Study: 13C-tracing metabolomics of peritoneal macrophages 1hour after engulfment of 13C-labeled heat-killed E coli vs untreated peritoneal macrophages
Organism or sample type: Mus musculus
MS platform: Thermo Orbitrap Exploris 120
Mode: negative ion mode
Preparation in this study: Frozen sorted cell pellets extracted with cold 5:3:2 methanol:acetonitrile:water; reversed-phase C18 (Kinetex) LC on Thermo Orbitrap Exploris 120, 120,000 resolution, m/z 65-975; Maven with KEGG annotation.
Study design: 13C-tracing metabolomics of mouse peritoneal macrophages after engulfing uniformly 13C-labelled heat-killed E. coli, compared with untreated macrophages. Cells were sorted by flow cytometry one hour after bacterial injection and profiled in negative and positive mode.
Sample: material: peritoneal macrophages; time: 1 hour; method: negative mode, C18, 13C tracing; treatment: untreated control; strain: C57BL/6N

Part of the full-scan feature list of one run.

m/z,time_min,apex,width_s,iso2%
677.550,3.65,2.6e6,43,-
159.939,3.65,1.3e6,9,-
78.919,3.65,1.1e6,15,-
679.546,3.65,9.7e5,39,-
653.459,3.65,9.1e5,48,-
87.009,3.65,9.0e5,5,-
116.929,3.67,1.0e8,4,-
117.929,3.67,1.2e7,2,-
678.553,3.67,1.2e6,41,-
87.009,3.69,1.1e6,4,-
97.066,3.69,1.1e6,5,-
329.288,3.69,1.1e6,3,-
101.024,3.70,1.3e6,4,-
473.385,3.70,1.2e6,4,-
131.035,3.70,1.2e6,3,-
116.929,3.71,7.3e7,1,-
722.513,3.71,3.3e6,3,11
88.004,3.71,2.8e6,2,-
748.529,3.71,2.2e6,3,-
159.066,3.71,2.2e6,6,-
700.529,3.71,1.7e6,3,10
239.078,3.71,1.7e6,8,-
173.046,3.71,1.4e6,10,-
128.035,3.71,1.3e6,2,-
129.056,3.71,1.2e6,8,-
215.093,3.71,1.2e6,5,-
750.546,3.71,1.0e6,3,16
231.087,3.71,8.8e5,4,-
165.019,3.71,8.4e5,9,-
788.545,3.71,4.0e6,2,16
103.040,3.71,1.9e6,4,-
155.002,3.71,1.6e6,3,-
221.121,3.71,1.2e6,8,-
834.529,3.71,1.2e6,1,-
766.539,3.71,1.1e6,3,15
786.529,3.71,8.9e5,2,-
744.555,3.71,8.6e5,3,14
533.407,3.72,7.5e6,6,6
365.219,3.72,2.5e6,6,-
701.594,3.72,1.5e6,3,14
